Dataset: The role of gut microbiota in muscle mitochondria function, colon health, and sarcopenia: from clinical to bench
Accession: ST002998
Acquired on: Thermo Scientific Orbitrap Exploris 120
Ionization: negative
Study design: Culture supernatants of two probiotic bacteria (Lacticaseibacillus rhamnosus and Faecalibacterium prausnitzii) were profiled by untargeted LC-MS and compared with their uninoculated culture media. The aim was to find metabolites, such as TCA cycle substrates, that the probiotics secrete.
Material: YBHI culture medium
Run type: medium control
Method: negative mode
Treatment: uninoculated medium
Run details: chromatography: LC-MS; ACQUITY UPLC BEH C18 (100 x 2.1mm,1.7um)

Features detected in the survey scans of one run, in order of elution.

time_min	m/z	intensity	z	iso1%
4.67	569.7	1.6e6	1	18
4.67	570.2	1.0e6	-	-
4.67	843.8	8.8e5	1	26
4.67	844.3	7.1e5	-	-
4.67	698.6	4.5e5	1	15
4.67	407.0	3.6e5	-	-
4.67	203.0	3.5e5	-	-
4.67	600.2	3.0e5	-	-
4.67	1048.4	2.9e5	-	-
4.67	698.3	2.9e5	1	43
4.67	734.7	2.5e5	-	-
4.67	1047.9	2.4e5	1	80
4.67	666.2	2.1e5	-	-
4.67	704.7	2.1e5	-	-
4.67	585.2	2.0e5	-	-
4.67	665.2	1.9e5	-	-
4.67	1000.4	1.9e5	-	-
4.67	690.3	1.5e5	-	-
4.67	605.2	1.5e5	1	39
4.67	666.6	1.4e5	-	-
4.67	562.2	1.4e5	-	-
4.67	650.5	1.4e5	-	-
4.69	579.2	1.9e6	-	-
4.69	1057.4	8.8e5	1	21
4.69	704.6	8.7e5	1	21
4.69	1056.9	7.0e5	1	70
4.69	704.9	6.9e5	1	26
4.69	656.2	4.7e5	-	-
4.69	656.5	4.5e5	-	-
4.69	692.2	4.5e5	1	29
4.69	984.8	4.1e5	1	47
4.69	985.3	3.9e5	-	-
4.69	614.2	3.5e5	-	-
4.69	656.9	3.1e5	-	-
4.69	692.7	2.7e5	-	-
4.69	469.2	2.6e5	-	-
4.69	846.3	2.2e5	-	-
4.69	689.8	2.1e5	-	-
4.69	721.9	1.9e5	-	-
4.69	614.7	1.6e5	-	-
4.70	854.8	1.0e6	1	41
4.70	855.3	8.0e5	1	13
4.70	352.1	6.3e5	-	-
4.70	705.2	5.3e5	-	-
4.70	631.2	4.7e5	1	24
4.70	727.6	4.0e5	-	-
4.70	823.8	3.9e5	1	24
4.70	845.8	3.0e5	1	39
4.70	824.3	2.4e5	-	-
4.70	622.2	2.4e5	-	-
4.70	725.2	2.4e5	-	-
4.70	727.9	2.3e5	-	-
4.70	631.7	2.3e5	-	-
4.70	758.6	2.2e5	-	-
4.70	352.6	1.9e5	-	-
4.70	725.6	1.5e5	-	-
4.70	858.8	1.4e5	-	-
4.71	731.2	5.7e5	-	-
4.71	730.9	5.2e5	1	31
4.71	515.3	4.0e5	-	-
4.71	643.2	3.4e5	-	-
4.71	965.9	3.3e5	-	-
4.71	643.6	2.9e5	-	-
4.71	965.4	2.8e5	1	68
4.71	758.3	2.5e5	1	64
4.71	683.2	2.5e5	-	-
4.71	787.3	1.9e5	-	-
4.71	728.3	1.8e5	1	53
4.71	659.7	1.8e5	-	-
4.71	1097.4	1.6e5	-	-
4.71	660.2	1.5e5	-	-
4.71	1024.8	1.4e5	-	-
4.72	731.6	2.6e5	-	-
4.72	863.8	2.1e5	-	-
4.72	654.2	2.0e5	-	-
4.72	754.2	1.9e5	-	-
4.72	895.3	1.8e5	1	26
4.72	754.6	1.6e5	1	42
4.72	596.2	1.5e5	-	-
4.73	618.7	1.3e6	1	19
4.73	619.2	7.8e5	-	-
4.73	894.8	2.3e5	1	57
4.74	190.0	1.6e6	-	-
4.74	291.1	2.5e5	-	-
4.75	405.1	2.8e5	1	16
4.75	314.9	1.9e5	-	-
4.76	295.0	2.6e5	-	-
4.79	255.2	4.1e5	-	-
4.79	613.3	1.5e5	-	-
4.80	195.0	1.5e6	-	-
4.80	271.1	6.9e5	1	7
4.80	402.2	1.7e5	-	-
4.80	497.3	1.6e5	1	42
4.80	317.1	1.5e5	-	-
4.81	521.3	3.0e6	1	20
4.81	347.2	1.7e6	1	12
4.81	695.4	1.6e6	1	29
4.81	156.1	1.2e6	1	6
4.81	554.3	4.1e5	1	26
4.81	869.6	2.4e5	1	45
4.81	793.4	2.0e5	-	-
4.81	717.4	1.5e5	1	37
4.81	581.3	1.4e5	-	-
4.82	530.3	5.3e5	-	-
4.82	967.5	4.6e5	-	-
4.83	147.0	8.4e5	-	-
4.83	283.3	2.6e5	-	-
4.83	891.4	1.8e5	1	44
4.84	469.2	5.4e5	1	23
4.84	327.2	1.8e5	1	34
4.84	159.0	1.6e5	-	-
4.85	619.3	2.6e6	1	23
4.85	445.2	9.9e5	1	19
4.85	369.2	6.4e5	1	17
4.85	717.3	2.8e5	1	31
4.85	203.1	2.5e5	-	-
4.85	280.1	1.9e5	-	-
4.85	815.4	1.6e5	1	48
4.85	196.1	1.4e5	-	-
4.86	565.2	3.8e5	1	15
4.86	487.2	3.4e5	1	27
4.86	217.1	3.3e5	1	14
4.86	309.2	3.1e5	1	18
4.86	325.2	2.8e5	-	-
4.86	641.3	2.5e5	1	34
4.86	667.4	2.3e5	1	30
4.86	483.3	1.8e5	-	-
4.86	739.3	1.7e5	1	40
4.86	913.4	1.4e5	1	37
4.88	154.1	9.1e5	-	-
4.88	543.2	7.7e5	1	15
4.88	227.1	5.5e5	-	-
4.88	341.2	2.8e5	-	-
4.88	313.1	2.5e5	-	-
4.88	327.2	2.5e5	1	25
4.88	467.2	2.2e5	-	-
4.88	292.1	2.1e5	-	-
4.88	165.1	1.8e5	-	-
4.89	319.1	1.7e6	1	15
4.89	293.1	5.2e5	-	-
4.89	118.1	2.9e5	-	-
4.89	641.1	2.1e5	-	-
4.89	369.1	1.8e5	-	-
4.90	239.0	9.5e5	1	7
4.90	179.1	9.1e5	-	-
4.90	132.0	6.8e5	-	-
4.90	161.0	5.9e5	-	-
4.90	176.9	4.2e5	-	-
4.90	255.2	3.9e5	-	-
4.90	265.1	3.0e5	-	-
4.90	391.0	2.9e5	-	-
4.90	167.0	2.4e5	-	-
4.90	224.2	1.9e5	-	-
4.90	405.1	1.8e5	-	-
4.91	177.0	7.9e5	-	-
4.91	293.1	4.1e5	-	-
4.91	104.0	2.6e5	-	-
4.91	467.0	1.7e5	-	-
4.91	663.1	1.5e5	-	-
4.91	316.1	1.5e5	-	-
4.91	295.0	1.4e5	-	-
4.92	283.3	2.5e5	-	-
4.92	311.0	2.0e5	-	-
4.92	162.0	1.4e5	-	-
4.93	176.1	5.0e5	-	-
4.93	216.9	2.1e5	-	-
4.94	489.0	1.4e5	-	-
4.95	90.0	3.5e5	-	-
4.96	386.3	2.0e5	1	16
4.96	314.9	1.5e5	-	-
4.99	283.3	2.2e5	-	-
5.00	384.2	2.5e5	-	-
5.00	482.2	1.4e5	1	35
5.01	295.0	7.6e5	-	-
5.02	412.2	1.4e5	-	-
5.03	193.0	6.4e5	-	-
5.08	192.0	2.9e6	-	-
5.09	295.0	1.5e6	-	-
5.10	176.1	2.4e5	-	-
5.10	372.3	1.5e5	-	-
5.14	373.0	4.9e5	1	12
5.16	239.0	4.4e5	-	-
5.16	254.9	2.3e5	-	-
5.18	291.1	3.1e5	-	-
5.18	215.1	1.6e5	-	-
5.18	296.0	1.5e5	-	-
5.20	294.0	5.1e5	-	-
5.20	312.9	2.7e5	1	22
5.20	283.3	1.9e5	-	-
5.20	198.9	1.5e5	1	19
5.21	295.0	2.0e6	-	-
5.21	174.9	1.6e6	-	-
5.21	234.9	8.4e5	-	-
5.21	373.0	7.4e5	-	-
5.21	172.0	5.5e5	-	-
5.21	239.0	4.8e5	-	-
5.22	252.9	4.9e5	1	10
5.23	144.1	2.2e5	-	-
5.23	215.1	1.6e5	1	16
5.25	112.0	7.1e5	-	-
